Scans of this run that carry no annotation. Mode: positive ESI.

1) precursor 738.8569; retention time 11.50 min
[
117.0975 0.35
175.1382 0.27
233.1784 0.20
373.2422 0.25
389.2502 0.26
402.2591 0.21
409.2676 0.40
431.2808 0.32
433.2774 0.33
438.2909 0.40
447.2945 0.39
460.3044 0.36
467.3098 0.25
467.8136 0.23
489.3213 0.26
491.3179 0.24
496.3299 0.33
505.3346 0.29
518.3445 0.28
525.3514 0.22
547.3640 0.25
563.3770 0.29
583.3868 0.20
607.4015 0.21
621.4220 0.24
665.4470 0.23
679.4570 0.32
720.8251 0.32
721.1596 0.46
721.4937 0.24
723.4839 0.27
735.5014 0.72
735.8345 1.00
736.1713 0.78
736.4978 0.52
736.7402 0.20
]

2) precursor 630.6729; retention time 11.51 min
[
117.0980 0.03
158.9691 0.05
175.1368 0.02
226.9566 0.09
313.2019 0.04
351.2322 0.03
363.2048 0.02
380.2409 0.03
402.2603 0.02
409.2717 0.03
438.2918 0.04
460.3005 0.04
467.3175 0.03
479.2812 0.03
489.3225 0.03
491.3209 0.03
496.3331 0.06
496.8329 0.03
497.3253 0.04
512.3395 0.03
518.3460 0.02
525.3452 0.03
525.8600 0.04
547.3673 0.04
554.3707 0.04
554.8809 0.02
570.3755 0.03
576.3963 0.02
595.3722 0.03
628.4160 0.03
628.7570 0.03
629.1083 0.02
630.6726 1.00
]

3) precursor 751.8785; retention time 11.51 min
[
117.0971 0.99
157.1272 0.52
175.1381 0.53
233.1793 0.48
380.2490 0.52
389.2516 0.51
395.2547 0.91
402.2622 0.43
409.2702 0.80
419.2654 0.58
424.2750 0.99
438.2887 0.84
447.2947 0.70
453.2977 1.00
453.7987 0.57
460.3023 0.43
467.3108 0.75
477.3020 0.62
482.3154 0.83
482.8178 0.43
496.3309 0.60
505.3348 0.59
511.3371 0.82
511.8364 0.47
525.3532 0.59
540.3558 0.78
563.3748 0.45
569.3805 0.43
621.4192 0.62
651.4285 0.45
679.4600 0.67
706.1522 0.51
706.4885 0.66
706.8171 0.53
709.4700 0.58
737.5050 0.57
]

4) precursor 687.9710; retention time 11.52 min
[
87.0486 0.38
99.0849 0.51
115.0814 0.43
117.0982 1.00
157.1281 0.64
166.1338 0.33
175.1378 0.59
177.1178 0.32
313.1972 0.35
380.2458 0.33
389.2458 0.45
402.2632 0.38
409.2728 0.43
438.2883 0.49
447.2953 0.60
461.2922 0.32
467.3119 0.48
496.3332 0.35
505.3399 0.39
555.3632 0.33
563.3812 0.46
583.3902 0.36
591.3815 0.31
621.4203 0.61
667.4486 0.55
679.4626 0.61
684.9595 0.43
685.4536 0.53
685.7120 0.61
685.9634 0.43
686.1335 0.38
686.4529 0.82
]

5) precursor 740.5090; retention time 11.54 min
[
117.0976 0.03
175.1382 0.03
186.1291 0.03
233.1804 0.02
373.2402 0.02
375.2383 0.03
389.2545 0.03
402.2613 0.04
409.2703 0.03
431.2831 0.04
433.2785 0.03
438.2912 0.05
447.2953 0.04
460.3037 0.05
460.8049 0.03
467.3112 0.05
489.3242 0.04
489.8287 0.02
491.3213 0.03
496.3323 0.04
505.3349 0.03
518.3437 0.04
525.3503 0.03
547.3635 0.02
549.3618 0.03
563.3785 0.02
607.4033 0.03
621.4207 0.03
665.4465 0.03
679.4625 0.04
720.8253 0.03
721.1647 0.03
723.4835 0.03
737.5002 0.04
738.5040 0.02
740.5090 1.00
]

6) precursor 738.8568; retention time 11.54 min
[
117.0967 1.00
157.1270 0.49
175.1374 0.62
186.1293 0.49
375.2366 0.59
380.2499 0.55
389.2520 0.68
402.2618 0.60
409.2714 0.65
431.2813 0.83
433.2778 0.79
438.2910 0.84
447.2928 0.80
460.3024 0.93
467.3105 0.74
489.3240 0.83
489.8256 0.46
491.3192 0.53
496.3317 0.80
505.3336 0.69
518.3448 0.57
525.3533 0.52
547.3633 0.63
549.3627 0.51
563.3786 0.53
607.4064 0.59
621.4179 0.58
665.4433 0.59
679.4612 0.60
723.4852 0.90
735.4980 0.69
735.8356 0.78
736.1727 0.76
736.5021 0.61
736.7406 0.48
736.9896 0.69
]

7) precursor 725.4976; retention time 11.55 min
[
117.0970 0.06
175.1373 0.05
186.1281 0.04
233.1776 0.04
313.2013 0.05
371.2424 0.04
380.2503 0.07
389.2542 0.08
409.2706 0.10
409.7697 0.05
438.2897 0.09
438.7917 0.05
447.2946 0.09
467.3101 0.10
467.8124 0.05
496.3312 0.11
496.8359 0.04
505.3363 0.08
525.3521 0.08
525.8521 0.04
554.3748 0.06
563.3766 0.07
583.3959 0.03
621.4180 0.08
679.4580 0.09
706.1520 0.40
706.4848 0.48
706.8191 0.27
707.1556 0.12
707.4877 0.05
721.4949 0.04
721.8293 0.17
722.1658 0.09
722.2300 0.04
722.4946 0.06
725.4970 1.00
]

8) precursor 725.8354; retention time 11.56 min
[
117.0978 0.05
175.1380 0.03
186.1287 0.04
233.1806 0.03
313.2018 0.03
351.2284 0.03
371.2449 0.02
380.2500 0.06
380.7503 0.02
389.2538 0.05
409.2700 0.08
409.7747 0.03
438.2912 0.09
438.7934 0.05
447.2959 0.07
467.3107 0.08
467.8144 0.03
496.3328 0.07
496.8369 0.04
505.3370 0.06
525.3546 0.06
525.8585 0.04
554.3748 0.04
554.8764 0.03
563.3791 0.06
583.3950 0.03
621.4228 0.07
679.4623 0.08
680.4633 0.02
706.1536 0.22
706.4891 0.22
706.8209 0.13
707.1573 0.06
707.4886 0.02
722.1618 0.02
725.8350 1.00
]

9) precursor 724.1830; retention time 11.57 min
[
117.0973 0.14
157.1093 0.07
157.1275 0.06
175.1381 0.12
186.1288 0.08
233.1795 0.08
351.2306 0.07
380.2497 0.12
389.2532 0.15
409.2709 0.16
409.7713 0.08
438.2916 0.16
438.7928 0.08
447.2936 0.18
467.3120 0.19
467.8146 0.12
496.3336 0.17
496.8352 0.08
505.3365 0.16
525.3530 0.12
554.3756 0.08
563.3806 0.13
583.4001 0.06
621.4209 0.17
679.4628 0.17
680.4639 0.08
706.1535 0.34
706.4888 0.30
706.8230 0.19
720.8292 0.66
721.1644 1.00
721.4980 0.64
721.8333 0.34
722.1683 0.12
722.2322 0.08
722.4937 0.10
]

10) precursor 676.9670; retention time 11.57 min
[
81.0402 0.48
115.0811 0.55
117.0980 0.70
133.0930 0.63
157.1264 0.59
381.2401 0.62
402.2595 0.46
446.2915 0.48
447.2891 0.50
453.2925 0.74
460.3057 0.51
467.3033 0.49
475.3060 0.48
489.3208 0.66
504.3298 0.50
505.3399 0.44
512.3240 0.44
519.3373 0.53
525.3517 0.58
526.3513 0.45
547.3631 0.50
554.8698 0.51
562.3772 0.45
576.3900 0.47
584.3877 0.53
585.3857 0.46
628.4205 0.54
656.4519 0.46
656.9520 0.49
674.4493 1.00
674.7036 0.70
674.9578 0.72
675.4530 0.85
676.9671 0.72
]

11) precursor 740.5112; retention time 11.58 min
[
117.0978 0.04
175.1388 0.02
373.2423 0.02
375.2396 0.02
380.2508 0.02
389.2561 0.03
402.2648 0.04
409.2725 0.04
431.2828 0.05
431.7835 0.02
433.2806 0.03
438.2930 0.04
447.2970 0.04
460.3061 0.05
460.8068 0.02
467.3137 0.04
467.8120 0.02
489.3230 0.04
489.8279 0.03
491.3214 0.03
496.3316 0.04
505.3360 0.03
518.3470 0.04
518.8458 0.02
525.3546 0.03
547.3679 0.03
549.3636 0.02
563.3785 0.03
576.3890 0.02
607.4037 0.03
621.4217 0.03
665.4497 0.03
679.4623 0.03
723.4890 0.04
737.5049 0.05
740.5112 1.00
]

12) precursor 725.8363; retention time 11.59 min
[
99.0875 0.02
117.0968 0.05
175.1388 0.03
186.1288 0.03
233.1790 0.02
313.2037 0.02
331.2153 0.02
351.2296 0.03
371.2453 0.02
380.2509 0.05
389.2551 0.06
409.2700 0.07
409.7731 0.03
438.2905 0.09
438.7930 0.03
447.2962 0.07
448.2986 0.02
467.3129 0.10
467.8127 0.04
496.3335 0.07
496.8338 0.04
505.3362 0.05
525.3557 0.06
525.8556 0.03
554.3747 0.04
554.8770 0.03
563.3789 0.05
583.3956 0.03
621.4197 0.06
679.4634 0.06
680.4658 0.02
706.1541 0.11
706.4898 0.11
706.8237 0.06
707.1572 0.03
725.8353 1.00
]

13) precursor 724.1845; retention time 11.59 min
[
117.0972 0.30
157.1282 0.12
175.1381 0.27
186.1293 0.18
233.1810 0.15
351.2289 0.14
380.2483 0.23
389.2542 0.37
409.2701 0.36
409.7724 0.17
438.2906 0.45
438.7933 0.21
447.2958 0.39
467.3128 0.46
467.8135 0.28
496.3351 0.40
496.8359 0.18
505.3371 0.36
525.3545 0.29
525.8546 0.15
554.3730 0.18
554.8730 0.13
563.3785 0.30
583.3962 0.14
612.4169 0.13
621.4195 0.36
622.4246 0.12
679.4628 0.41
680.4665 0.15
706.1524 0.35
706.4883 0.38
706.8245 0.19
720.8294 0.67
721.1642 1.00
721.4972 0.70
721.8323 0.30
]

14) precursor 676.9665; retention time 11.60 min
[
117.0974 1.00
157.1089 0.37
175.1389 0.67
409.2749 0.48
431.2769 0.57
438.2894 0.53
438.7944 0.39
447.2860 0.52
460.8069 0.42
467.3162 0.46
469.2915 0.40
496.3336 0.81
497.3241 0.41
511.3362 0.40
512.3378 0.39
525.3530 0.38
540.3599 0.47
541.3530 0.42
549.3489 0.42
554.3757 0.56
555.3653 0.38
583.3935 0.72
621.4048 0.37
656.4379 0.50
674.4523 0.45
674.7026 0.43
674.9587 0.38
675.4540 0.88
676.9655 0.81
]

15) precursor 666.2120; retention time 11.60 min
[
117.0973 0.23
133.0900 0.16
157.1273 0.21
175.1377 0.30
226.9571 0.24
409.2732 0.19
417.2674 0.23
438.2898 0.20
447.2962 0.16
467.3181 0.18
467.8131 0.20
496.3299 0.21
496.8350 0.28
504.3379 0.17
511.3327 0.19
525.3538 0.19
533.3523 0.20
540.3555 0.22
554.3696 0.16
554.8782 0.20
583.3935 0.15
606.4028 0.17
621.4146 0.17
663.4421 0.38
663.7032 0.45
663.9443 0.38
664.4417 0.20
666.2117 1.00
]

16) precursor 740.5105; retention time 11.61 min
[
117.0975 0.04
175.1376 0.02
373.2409 0.02
375.2381 0.02
380.2478 0.03
389.2533 0.03
402.2629 0.04
409.2707 0.04
409.7714 0.02
431.2823 0.04
433.2789 0.03
438.2908 0.05
438.7938 0.02
447.2950 0.03
460.3038 0.04
460.8056 0.03
467.3115 0.04
489.3247 0.04
491.3202 0.03
496.3329 0.04
505.3355 0.03
518.3443 0.03
518.8464 0.02
525.3554 0.03
547.3654 0.03
549.3630 0.02
554.3755 0.02
563.3768 0.03
576.3879 0.02
607.4042 0.03
621.4200 0.03
665.4463 0.03
679.4617 0.03
723.4877 0.04
737.5045 0.04
740.5101 1.00
]

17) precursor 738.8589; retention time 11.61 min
[
115.0821 0.48
117.0970 0.90
157.1268 0.51
175.1385 0.82
233.1794 0.49
373.2417 0.48
375.2393 0.55
380.2480 0.54
389.2523 0.67
402.2613 0.78
409.2702 1.00
431.2822 0.90
433.2792 0.76
438.2904 1.00
447.2943 0.91
460.3046 0.91
460.8061 0.46
467.3126 0.85
489.3246 0.84
489.8269 0.50
491.3208 0.62
496.3321 0.93
505.3355 0.92
518.3448 0.74
525.3538 0.63
547.3641 0.70
549.3616 0.56
554.3750 0.45
563.3779 0.62
607.4056 0.66
621.4207 0.73
665.4453 0.70
679.4599 0.81
723.4866 0.78
736.7416 0.47
736.9910 0.60
]

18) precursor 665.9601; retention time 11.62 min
[
87.0513 0.21
117.0966 0.29
133.0920 0.21
226.9566 0.46
374.2295 0.20
409.2673 0.21
410.2638 0.25
417.2679 0.27
438.2905 0.38
446.2902 0.22
447.2942 0.27
467.3100 0.29
468.3072 0.21
482.8268 0.20
489.3214 0.23
496.3302 0.31
497.3222 0.21
505.3249 0.30
525.3500 0.30
533.3481 0.24
540.3583 0.20
548.3594 0.20
583.3963 0.30
591.3946 0.23
621.4189 0.27
663.4515 0.40
663.9462 0.32
664.4407 0.28
665.9578 1.00
]

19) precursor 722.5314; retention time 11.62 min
[
117.0971 0.53
157.1108 0.22
157.1263 0.21
175.1384 0.44
186.1294 0.35
215.1499 0.22
233.1786 0.28
313.2024 0.29
331.2121 0.22
351.2273 0.32
371.2441 0.25
380.2484 0.54
380.7513 0.24
389.2528 0.63
409.2695 0.85
409.7714 0.36
438.2903 1.00
438.7927 0.41
447.2952 0.83
467.3113 1.00
467.8140 0.42
496.3324 0.92
496.8343 0.42
505.3363 0.70
525.3524 0.65
525.8552 0.39
554.3725 0.43
554.8734 0.26
563.3784 0.59
583.3983 0.32
583.8962 0.23
612.4161 0.24
621.4203 0.72
679.4622 0.81
680.4643 0.29
720.8293 0.60
]

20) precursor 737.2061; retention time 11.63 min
[
99.0869 0.44
117.0974 0.83
175.1384 0.54
373.2412 0.48
375.2380 0.41
380.2494 0.54
389.2531 0.52
402.2617 0.65
409.2702 0.89
431.2824 1.00
431.7854 0.45
433.2788 0.59
438.2919 0.82
447.2939 0.73
460.3033 0.96
460.8062 0.50
467.3133 0.96
489.3225 0.77
491.3190 0.49
496.3318 0.79
496.8360 0.43
505.3358 0.62
518.3433 0.64
518.8480 0.40
525.3534 0.69
547.3657 0.56
547.8713 0.43
549.3630 0.43
554.3718 0.43
563.3776 0.61
576.3882 0.46
607.4031 0.47
621.4197 0.58
665.4471 0.54
679.4615 0.72
723.4884 0.65
]

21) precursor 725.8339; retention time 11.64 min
[
117.0972 0.04
157.1092 0.02
157.1258 0.02
175.1377 0.03
186.1292 0.02
215.1501 0.02
233.1786 0.02
313.2022 0.02
351.2273 0.02
371.2425 0.02
380.2491 0.05
380.7495 0.02
389.2530 0.05
409.2697 0.06
409.7708 0.03
438.2893 0.08
438.7919 0.04
447.2938 0.07
467.3112 0.07
467.8129 0.04
496.3311 0.07
496.8333 0.04
505.3362 0.05
525.3530 0.06
525.8544 0.04
554.3730 0.04
554.8743 0.02
563.3768 0.05
583.3967 0.02
621.4183 0.05
622.4219 0.02
679.4594 0.06
680.4637 0.02
706.1505 0.02
706.4881 0.02
725.8334 1.00
]

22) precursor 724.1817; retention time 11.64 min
[
99.0870 0.25
117.0970 0.62
157.1092 0.26
175.1379 0.45
186.1289 0.31
233.1785 0.35
313.2020 0.29
331.2133 0.32
351.2288 0.25
371.2428 0.34
380.2495 0.63
389.2543 0.71
409.2695 0.81
409.7702 0.39
438.2909 1.00
438.7925 0.45
447.2945 1.00
448.2977 0.23
467.3107 0.98
467.8125 0.49
496.3314 0.86
496.8340 0.40
505.3349 0.79
525.3522 0.69
525.8539 0.34
554.3738 0.49
554.8745 0.31
563.3767 0.80
583.3961 0.38
583.8939 0.24
621.4186 0.86
679.4591 0.92
680.4644 0.29
720.8270 0.34
721.1619 0.43
721.4930 0.38
]

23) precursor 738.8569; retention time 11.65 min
[
117.0967 0.85
175.1376 0.58
373.2418 0.60
375.2364 0.50
380.2483 0.48
389.2523 0.73
402.2593 0.93
409.2686 0.79
431.2823 1.00
433.2801 0.92
438.2927 0.93
447.2935 0.92
460.3056 0.88
467.3106 0.98
467.8109 0.46
489.3231 0.78
491.3213 0.60
496.3324 0.83
496.8352 0.49
505.3369 0.74
518.3462 0.82
525.3545 0.67
525.8536 0.44
547.3640 0.63
549.3622 0.63
554.3746 0.47
563.3803 0.63
607.4026 0.70
621.4177 0.81
665.4453 0.66
679.4614 0.73
723.4866 0.76
736.4913 0.54
736.7424 0.72
736.9903 0.52
737.2432 0.45
]

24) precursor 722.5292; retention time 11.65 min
[
99.0870 0.21
117.0973 0.62
157.1098 0.25
157.1267 0.24
175.1378 0.37
186.1286 0.33
233.1789 0.32
313.2012 0.30
331.2111 0.22
351.2277 0.25
371.2440 0.29
380.2483 0.52
380.7515 0.21
389.2539 0.62
409.2704 0.79
409.7711 0.31
438.2907 1.00
438.7918 0.46
447.2950 0.83
467.3109 0.93
467.8121 0.43
496.3318 0.78
496.8344 0.42
505.3362 0.61
525.3530 0.65
525.8539 0.42
554.3740 0.50
554.8733 0.27
563.3763 0.54
583.3951 0.31
583.8964 0.21
612.4167 0.22
621.4180 0.65
679.4601 0.79
680.4621 0.28
720.8282 0.29
]

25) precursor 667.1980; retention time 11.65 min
[
99.0879 0.04
117.0971 0.04
226.9554 0.04
380.2464 0.03
389.2549 0.03
409.2735 0.05
424.2730 0.04
438.2907 0.06
446.2885 0.03
447.2914 0.03
460.3037 0.03
467.3070 0.04
475.3072 0.04
482.3148 0.03
489.3201 0.04
496.3324 0.06
525.3528 0.06
525.8564 0.04
533.3471 0.03
554.3707 0.04
563.3668 0.05
577.3809 0.03
583.3911 0.04
612.4188 0.03
663.9429 0.03
667.1970 1.00
]

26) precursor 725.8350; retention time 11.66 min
[
99.0873 0.02
117.0973 0.04
157.1099 0.01
157.1265 0.01
175.1389 0.02
186.1294 0.02
233.1794 0.02
313.2016 0.02
351.2292 0.02
371.2441 0.02
380.2497 0.04
380.7512 0.02
389.2538 0.04
409.2698 0.06
409.7717 0.03
438.2915 0.07
438.7932 0.03
447.2958 0.06
448.2988 0.02
467.3115 0.07
467.8140 0.03
496.3330 0.06
496.8333 0.03
505.3369 0.04
525.3532 0.05
525.8562 0.03
554.3746 0.03
554.8746 0.02
563.3781 0.04
583.3950 0.02
612.4146 0.02
621.4201 0.05
622.4235 0.02
679.4609 0.05
680.4635 0.02
725.8350 1.00
]

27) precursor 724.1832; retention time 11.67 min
[
117.0972 0.55
157.1101 0.28
157.1268 0.26
175.1382 0.56
186.1295 0.38
215.1509 0.23
233.1793 0.36
313.2026 0.29
331.2134 0.29
351.2282 0.33
371.2443 0.28
380.2494 0.58
380.7511 0.25
389.2547 0.67
409.2705 0.78
409.7721 0.37
438.2909 0.92
438.7932 0.48
447.2958 1.00
467.3116 0.88
467.8145 0.53
496.3333 0.88
496.8360 0.43
505.3361 0.82
525.3542 0.67
525.8551 0.47
554.3757 0.52
554.8760 0.28
563.3776 0.70
583.3965 0.32
583.8979 0.25
621.4208 0.78
622.4246 0.31
679.4617 0.99
680.4673 0.33
721.1593 0.25
]

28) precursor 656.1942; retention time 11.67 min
[
99.0876 0.03
117.0963 0.03
380.2511 0.03
389.2508 0.03
395.2575 0.03
409.2691 0.03
410.2614 0.03
424.2769 0.04
431.2838 0.03
438.2902 0.03
439.2826 0.03
446.2917 0.03
453.2977 0.04
467.3120 0.02
475.3085 0.02
482.3160 0.02
489.3240 0.03
496.3378 0.03
504.3327 0.02
518.3417 0.02
525.3585 0.03
540.3550 0.02
548.3585 0.03
554.3732 0.02
583.3908 0.02
583.8944 0.02
621.4131 0.03
652.6844 0.04
653.4210 0.03
654.4279 0.03
656.1920 1.00
]

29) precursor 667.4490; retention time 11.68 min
[
99.0859 0.04
133.0927 0.04
226.9548 0.08
380.2488 0.04
389.2459 0.04
409.2726 0.04
431.2816 0.05
438.2902 0.07
447.2946 0.07
460.3025 0.04
467.3126 0.07
467.8137 0.05
496.3304 0.07
496.8353 0.04
497.3254 0.04
505.3262 0.04
525.3548 0.09
525.8538 0.04
527.3368 0.03
554.3765 0.06
576.3923 0.04
577.3774 0.04
583.3914 0.05
583.8919 0.04
612.4159 0.05
667.4474 1.00
]

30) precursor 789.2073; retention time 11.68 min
[
99.0861 0.02
117.0970 0.04
157.1280 0.02
175.1387 0.03
233.1796 0.02
359.2272 0.02
388.2451 0.02
389.2563 0.02
405.2468 0.02
409.2693 0.03
417.2696 0.04
431.2812 0.02
438.2904 0.03
446.2904 0.04
447.2956 0.03
467.3111 0.03
475.3103 0.02
482.3161 0.02
496.3339 0.04
504.3292 0.04
504.8326 0.02
505.3376 0.03
525.3537 0.03
533.3515 0.03
533.8539 0.03
562.3683 0.03
562.8716 0.02
563.3788 0.03
621.4213 0.04
679.4595 0.03
725.5002 0.02
737.5045 0.03
740.1795 0.03
740.5081 0.04
753.4965 0.03
789.2083 1.00
]

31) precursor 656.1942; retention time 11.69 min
[
117.0968 0.03
233.1830 0.03
373.2390 0.03
395.2566 0.03
402.2674 0.04
409.2726 0.04
424.2759 0.03
429.2878 0.03
438.2894 0.03
439.2829 0.04
447.2882 0.04
453.3035 0.03
467.3174 0.05
468.3040 0.03
483.3113 0.03
489.3259 0.03
496.3272 0.04
496.8372 0.03
497.8262 0.03
504.3300 0.03
511.3370 0.04
518.3461 0.03
525.3536 0.06
540.3666 0.04
554.3796 0.05
563.3701 0.03
569.3819 0.04
598.3978 0.03
652.9455 0.03
653.4223 0.03
654.4277 0.03
656.1936 1.00
]

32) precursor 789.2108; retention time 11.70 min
[
99.0872 0.03
117.0975 0.04
157.1293 0.03
175.1393 0.03
186.1300 0.02
233.1806 0.02
359.2260 0.02
380.2471 0.02
388.2495 0.02
389.2575 0.02
417.2677 0.03
438.2918 0.03
446.2907 0.03
447.2966 0.03
467.3144 0.03
467.8173 0.02
475.3146 0.02
475.8103 0.02
496.3372 0.03
504.3302 0.03
504.8348 0.03
505.3380 0.03
525.3555 0.03
533.3539 0.03
554.3774 0.02
562.3729 0.04
591.3929 0.02
621.4221 0.02
679.4648 0.03
725.5027 0.03
725.8400 0.02
740.1750 0.02
740.5151 0.04
740.8489 0.02
753.4942 0.02
789.2116 1.00
]

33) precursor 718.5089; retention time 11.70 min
[
87.0515 0.20
99.0872 0.28
115.0816 0.24
117.0976 0.66
157.1102 0.27
157.1275 0.34
175.1388 0.56
186.1300 0.29
233.1803 0.37
313.2028 0.30
331.2128 0.28
351.2287 0.25
371.2447 0.24
380.2506 0.54
389.2545 0.64
409.2708 0.68
409.7717 0.22
438.2936 0.82
438.7927 0.32
447.2968 1.00
467.3138 0.81
467.8146 0.29
496.3330 0.76
496.8372 0.28
505.3369 0.85
525.3553 0.60
525.8567 0.24
554.3748 0.46
563.3788 0.73
564.3835 0.20
583.3972 0.27
612.4194 0.22
621.4215 0.71
679.4630 0.77
714.9807 0.39
715.2318 0.37
]

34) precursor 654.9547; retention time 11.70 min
[
117.0974 0.63
175.1396 0.69
226.9574 0.60
349.1885 0.52
367.2290 0.67
389.2528 0.59
402.2614 0.73
409.2700 0.63
424.2766 0.57
438.2936 0.80
439.2848 0.52
447.3002 0.71
453.2997 0.64
467.3108 0.70
467.8106 0.51
482.3173 0.69
489.3296 0.53
490.3199 0.54
496.3293 0.72
505.3340 0.75
511.3411 0.52
511.8459 0.54
525.3539 0.81
547.3654 0.63
555.3633 0.62
569.3764 0.51
577.3792 0.65
584.3907 0.52
621.4157 0.71
651.4296 0.69
652.6932 1.00
652.9381 0.67
]

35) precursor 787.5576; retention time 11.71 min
[
99.0867 0.54
117.0977 1.00
157.1285 0.47
175.1382 0.67
186.1304 0.52
389.2561 0.65
409.2726 0.55
417.2690 0.57
438.2917 0.95
438.7935 0.44
446.2890 0.58
447.2941 0.67
460.3091 0.44
467.3156 0.83
467.8152 0.43
475.3094 0.85
496.3346 0.57
504.3292 0.94
504.8375 0.52
505.3335 0.53
525.3580 0.51
533.3549 0.85
562.3710 0.65
562.8759 0.42
563.3790 0.60
591.3907 0.44
621.4222 0.63
637.4162 0.43
679.4632 0.58
695.4571 0.45
737.5031 0.58
740.1780 0.71
740.5143 0.89
740.8482 0.49
753.5049 0.72
785.5282 0.44
]

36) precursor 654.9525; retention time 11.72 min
[
115.0821 0.51
157.1273 0.49
175.1384 0.47
226.9573 0.52
349.1830 0.43
389.2485 0.51
409.2719 0.85
438.2870 0.97
447.2981 0.47
453.2928 0.44
460.3052 0.75
467.3106 1.00
467.8148 0.49
489.3259 0.49
490.3135 0.43
496.3352 0.70
496.8329 0.56
505.3282 0.83
518.3475 0.43
525.3530 0.83
533.3453 0.48
547.3647 0.57
554.3770 0.53
563.3746 0.59
583.3932 0.55
592.3828 0.44
621.4183 0.56
639.3868 0.63
651.4247 0.45
652.4354 0.55
652.6891 0.57
653.4075 0.46
]

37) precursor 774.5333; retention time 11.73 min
[
99.0878 0.03
117.0970 0.04
157.1264 0.03
175.1380 0.03
233.1810 0.03
366.2343 0.03
380.2512 0.04
389.2561 0.03
395.2552 0.03
409.2686 0.04
424.2754 0.06
438.2931 0.05
447.2950 0.03
453.2968 0.06
453.7971 0.03
467.3113 0.04
467.8147 0.03
477.3078 0.02
482.3179 0.05
482.8203 0.02
496.3365 0.05
505.3383 0.03
511.3394 0.06
535.3478 0.02
540.3616 0.03
540.8587 0.03
621.4202 0.03
679.4575 0.04
709.4711 0.04
725.5012 0.09
725.8350 0.13
726.1697 0.09
726.5028 0.02
737.5013 0.03
767.5186 0.03
774.5331 1.00
]

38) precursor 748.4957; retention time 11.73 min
[
725.4996 0.94
725.8347 1.00
726.1699 0.66
726.5034 0.35
726.8403 0.14
727.1758 0.04
744.5021 0.02
744.8397 0.09
745.1789 0.10
745.5150 0.08
745.8431 0.04
746.1768 0.03
]

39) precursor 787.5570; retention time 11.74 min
[
115.0822 0.41
117.0978 1.00
157.1277 0.53
175.1383 0.76
186.1283 0.48
233.1788 0.52
380.2501 0.44
388.2450 0.43
389.2519 0.56
405.2504 0.38
409.2657 0.45
417.2656 0.51
438.2917 0.59
446.2897 0.57
447.2953 0.74
467.3121 0.92
475.3107 0.72
475.8128 0.37
496.3341 0.51
504.3312 0.61
504.8307 0.38
505.3348 0.57
533.3516 0.57
533.8523 0.37
562.3690 0.53
563.3766 0.57
591.3920 0.42
621.4180 0.55
637.4182 0.39
679.4628 0.60
695.4594 0.46
737.5068 0.56
740.1816 0.41
740.5076 0.50
753.5009 0.36
784.5306 0.42
]

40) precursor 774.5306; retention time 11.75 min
[
99.0874 0.03
117.0968 0.04
361.2234 0.03
366.2339 0.03
380.2482 0.03
389.2525 0.03
395.2541 0.04
409.2677 0.04
419.2637 0.03
424.2708 0.04
438.2890 0.04
447.2932 0.04
453.2940 0.06
453.7957 0.03
467.3108 0.06
477.3006 0.03
482.3161 0.04
496.3292 0.04
505.3369 0.03
511.3383 0.04
511.8362 0.03
525.3522 0.03
535.3457 0.03
540.3554 0.03
554.3726 0.03
569.3793 0.03
598.3988 0.03
679.4583 0.03
709.4688 0.03
725.4979 0.09
725.8307 0.10
726.1677 0.07
726.5027 0.03
737.5001 0.04
767.5115 0.03
774.5311 1.00
]

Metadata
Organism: Mus musculus
Mass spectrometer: impact
Run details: infection phase: post; extract: 50% methanol; treatment: Trypanosoma cruzi infection (CL+Luc); health: Chagas disease (infected); method: LC-MS C18 positive ESI, maXis Impact; time: day 64 post-infection; material: feces; latitude and longitude as deposited: 32.84 N, 117.26 W
